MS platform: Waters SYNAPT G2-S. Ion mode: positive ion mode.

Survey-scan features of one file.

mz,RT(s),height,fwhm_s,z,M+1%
249.148,375,1.1e3,66,-,-
181.086,375,1.0e3,34,-,-
137.060,380,2.0e3,24,-,-
145.101,380,1.8e3,49,-,-
435.197,380,1.8e3,64,-,-
232.996,380,1.6e3,73,-,-
171.117,380,1.3e3,91,-,-
217.122,380,9.7e2,64,-,-
451.157,380,7.6e2,29,-,-
175.112,383,1.2e3,71,-,-
189.127,383,1.1e3,78,-,-
345.167,383,1.1e3,44,-,-
169.123,383,1.1e3,25,-,-
401.212,383,1.0e3,42,-,-
305.135,383,7.3e2,46,-,-
247.169,388,1.9e3,37,-,-
229.122,388,1.9e3,41,-,-
152.062,388,1.8e3,29,-,-
180.101,388,1.8e3,29,-,-
123.117,388,1.7e3,25,-,-
141.070,388,1.6e3,54,-,-
289.104,388,1.4e3,29,-,-
299.236,388,1.3e3,49,-,-
378.226,388,1.3e3,20,-,-
205.086,388,1.2e3,66,-,-
179.143,388,1.1e3,20,-,-
163.112,388,1.1e3,70,-,-
427.191,388,1.0e3,41,-,-
177.164,388,9.1e2,69,-,-
281.225,388,8.6e2,41,-,-
307.152,388,7.7e2,61,-,-
351.177,388,6.5e2,57,-,-
263.163,392,1.4e3,41,-,-
490.205,392,1.3e3,17,-,-
135.117,395,1.7e3,61,-,-
553.259,395,1.6e3,29,-,-
531.216,395,1.4e3,37,-,-
229.143,395,9.0e2,57,-,-
221.154,400,1.5e3,66,-,-
203.179,400,1.1e3,57,-,-
483.216,400,9.0e2,42,-,-
509.234,400,8.2e2,46,-,-
475.191,400,6.2e2,20,-,-
269.225,400,5.8e2,41,-,-
446.289,404,2.0e3,12,-,-
301.214,404,2.0e3,20,-,-
118.065,404,1.8e3,25,-,-
237.184,404,1.5e3,54,-,-
289.179,404,1.5e3,17,-,-
273.184,404,1.3e3,45,-,-
261.185,404,1.3e3,20,-,-
249.184,404,1.1e3,41,-,-
307.188,404,1.1e3,17,-,-
207.137,404,1.1e3,29,-,-
347.185,404,1.0e3,37,-,-
309.167,404,9.4e2,54,-,-
217.158,404,8.6e2,25,-,-
165.127,404,6.7e2,20,-,-
469.201,404,6.5e2,29,-,-
335.220,404,6.1e2,62,-,-
377.229,404,5.8e2,40,-,-
351.213,404,5.0e2,50,-,-
203.143,409,2.0e3,62,-,-
253.140,409,1.9e3,17,-,-
119.086,409,1.8e3,69,-,-
465.208,409,1.5e3,49,-,-
300.158,409,1.5e3,32,-,-
483.221,409,1.5e3,20,-,-
283.169,409,1.4e3,20,-,-
291.156,409,1.0e3,106,-,-
267.158,409,7.9e2,29,-,-
337.198,409,7.6e2,57,-,-
425.213,409,6.8e2,41,-,-
144.992,409,6.4e2,53,-,-
207.174,412,1.7e3,29,-,-
303.194,412,1.7e3,33,-,-
354.133,412,1.4e3,25,-,-
285.131,412,9.6e2,22,-,-
463.191,412,9.0e2,41,-,-
339.267,417,1.5e3,28,-,-
409.219,417,8.9e2,29,-,-
215.179,420,1.9e3,25,-,-
173.132,420,1.5e3,78,-,-
455.223,420,1.2e3,25,-,-
479.225,420,1.1e3,25,-,-
251.163,420,6.6e2,49,-,-
589.297,424,1.9e3,29,-,-
325.161,424,1.8e3,28,-,-
163.148,424,1.7e3,61,-,-
308.206,424,7.1e2,57,-,-
140.995,424,3.3e2,72,-,-
479.274,429,1.3e3,17,-,-
519.254,429,1.1e3,28,-,-
259.094,429,6.3e2,25,-,-
275.199,429,4.2e2,17,-,-
227.180,432,8.3e2,20,-,-
209.153,432,3.3e2,44,-,-
247.132,437,1.2e3,25,-,-
257.118,437,9.7e2,36,-,-
469.239,437,7.7e2,40,-,-
179.066,437,4.4e2,33,-,-
457.276,437,4.4e2,20,-,-
191.180,437,3.9e2,16,-,-
497.236,437,3.8e2,25,-,-
297.183,441,7.1e2,40,-,-
172.170,441,4.9e2,28,-,-
201.955,441,2.5e2,15,-,-
419.202,445,8.2e2,15,-,-
175.111,445,2.8e2,16,-,-
312.215,445,2.6e2,25,-,-
149.023,449,1.8e3,16,-,-
405.224,449,8.6e2,12,-,-
117.960,449,7.2e2,104,-,-
387.251,449,7.1e2,33,-,-
199.180,449,5.7e2,40,-,-
126.960,449,5.6e2,28,-,-
275.162,449,4.8e2,40,-,-
471.256,449,3.3e2,23,-,-
287.162,449,3.3e2,44,-,-
352.253,449,2.6e2,20,-,-
137.964,449,1.8e2,59,-,-
115.964,452,1.7e3,137,-,-
493.275,452,1.4e3,20,-,-
449.250,452,1.4e3,20,1,38
293.211,452,5.5e2,43,-,-
112.967,452,3.7e2,69,-,-
497.273,452,3.5e2,28,-,-
288.921,452,2.6e2,44,-,-
100.957,457,1.8e3,141,-,-
323.182,457,1.4e3,23,-,-
277.177,457,6.3e2,20,-,-
401.215,457,4.1e2,15,-,-
245.098,457,3.2e2,31,-,-
317.134,460,1.9e3,16,-,-
315.177,460,3.6e2,20,-,-
143.981,460,3.0e2,64,-,-
280.096,460,2.4e2,52,-,-
167.106,460,1.5e2,40,-,-
293.171,465,9.7e2,24,-,-
336.250,465,8.0e2,20,-,-
230.141,465,4.0e2,48,-,-
221.115,465,2.9e2,24,-,-
193.131,465,2.6e2,48,-,-
158.097,465,2.6e2,41,-,-
174.081,465,1.5e2,24,-,-
272.295,468,1.2e3,13,-,-
165.991,468,5.8e2,89,-,-
261.128,468,3.4e2,33,-,-
138.980,468,2.3e2,36,-,-
239.162,473,1.6e3,28,-,-
334.234,473,4.3e2,35,-,-
174.089,473,3.9e2,109,-,-
251.162,473,3.1e2,64,-,-
116.973,473,2.3e2,67,-,-
125.972,473,1.7e2,24,-,-
279.095,477,2.0e3,16,-,-
249.183,477,1.3e3,56,-,-
293.207,477,7.9e2,15,-,-
305.210,477,7.6e2,20,-,-
381.224,477,4.8e2,28,-,-
245.150,477,4.4e2,44,-,-
215.889,477,1.6e2,28,-,-
141.983,480,1.4e3,128,-,-
237.147,480,1.3e3,20,-,-
259.167,480,1.0e3,31,-,-
186.186,480,5.7e2,28,-,-
119.088,480,4.0e2,36,-,-
104.071,480,3.4e2,51,-,-
398.236,480,3.3e2,15,-,-
301.136,480,3.2e2,33,-,-
153.067,480,3.2e2,71,-,-
105.034,480,2.7e2,43,-,-
125.108,480,2.1e2,51,-,-
229.086,485,2.0e3,23,-,-
351.214,485,1.2e3,20,-,-
286.309,485,5.4e2,28,-,-
100.510,485,4.7e2,117,-,-
143.960,485,3.7e2,72,-,-
215.089,485,2.1e2,21,-,-
132.056,488,3.4e2,84,-,-
167.986,488,2.8e2,71,-,-
325.198,493,1.0e3,16,-,-
271.189,493,3.1e2,36,-,-
436.342,496,8.3e2,24,-,-
321.203,496,6.5e2,24,-,-
315.195,496,5.9e2,20,-,-
273.094,496,2.9e2,64,-,-
110.071,496,2.1e2,36,-,-
329.207,501,8.3e2,24,-,-
235.131,501,5.7e2,44,-,-
261.128,501,3.5e2,25,-,-
221.161,501,3.1e2,16,-,-
306.895,501,2.5e2,36,-,-
163.097,501,1.5e2,28,-,-
287.197,505,4.7e2,12,-,-
339.157,505,2.3e2,43,-,-
225.110,505,1.7e2,67,-,-
318.240,508,1.4e3,15,-,-
235.169,508,1.0e3,15,-,-
133.064,513,1.3e3,136,-,-
